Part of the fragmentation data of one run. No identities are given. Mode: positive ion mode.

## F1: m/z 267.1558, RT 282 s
123.117	9
161.140	11
185.112	11
191.059	14
209.108	12
221.132	9
222.046	15
249.126	17
251.156	15
251.201	30
263.001	11
263.057	11
265.137	8
267.154	100

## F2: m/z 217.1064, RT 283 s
97.105	19
105.033	100
133.021	24
159.206	15
160.951	12
160.987	25
174.995	7
181.132	12
197.003	22
197.022	13
198.022	18
215.012	20
215.057	17
217.107	36

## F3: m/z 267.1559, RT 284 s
95.083	13
97.103	10
133.105	20
151.100	12
167.144	12
178.082	15
199.038	11
205.015	10
208.166	14
209.183	15
215.023	11
225.098	15
245.037	9
246.059	15
249.150	11
251.200	18
260.114	13
267.156	100

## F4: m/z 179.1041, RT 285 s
105.022	26
179.107	100

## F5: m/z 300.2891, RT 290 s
95.088	14
101.060	10
111.111	11
143.081	13
145.092	8
209.157	12
212.975	9
233.037	7
241.129	10
251.071	9
257.258	19
258.258	19
263.167	10
265.255	11
266.242	21
282.992	9
294.017	7
300.286	100

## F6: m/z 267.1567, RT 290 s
105.029	17
137.142	15
181.084	18
219.842	16
223.147	14
229.052	12
247.083	11
249.145	16
259.059	12
261.023	12
263.073	10
264.789	7
265.160	9
265.249	11
267.156	100

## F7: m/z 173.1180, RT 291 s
97.100	26
102.949	15
103.987	8
109.098	29
155.106	100
156.100	29
169.988	15

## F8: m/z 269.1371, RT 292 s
95.081	49
105.037	35
109.100	24
142.093	17
167.072	16
167.998	19
199.173	32
215.018	21
218.180	15
227.029	20
229.069	25
229.205	29
233.115	15
237.099	20
245.018	22
251.157	15
252.077	15
269.139	100

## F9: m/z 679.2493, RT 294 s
337.103	55
338.105	9
339.114	3
365.133	100
366.140	22
367.140	3

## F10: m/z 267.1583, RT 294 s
81.886	7
180.075	12
207.038	9
215.189	12
221.003	9
233.147	8
245.063	10
265.259	15
267.155	100

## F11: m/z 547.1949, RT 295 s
233.081	14
337.023	3
337.103	100
338.109	23
339.112	3

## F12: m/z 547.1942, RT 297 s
233.079	12
234.082	5
337.003	2
337.105	100
338.052	2
338.099	16
339.107	2

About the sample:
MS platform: maXis
Study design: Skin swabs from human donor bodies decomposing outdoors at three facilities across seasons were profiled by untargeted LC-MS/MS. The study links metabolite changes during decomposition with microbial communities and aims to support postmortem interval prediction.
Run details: method: reverse phase C18, positive ESI, maXis II; run type: blank
Dataset: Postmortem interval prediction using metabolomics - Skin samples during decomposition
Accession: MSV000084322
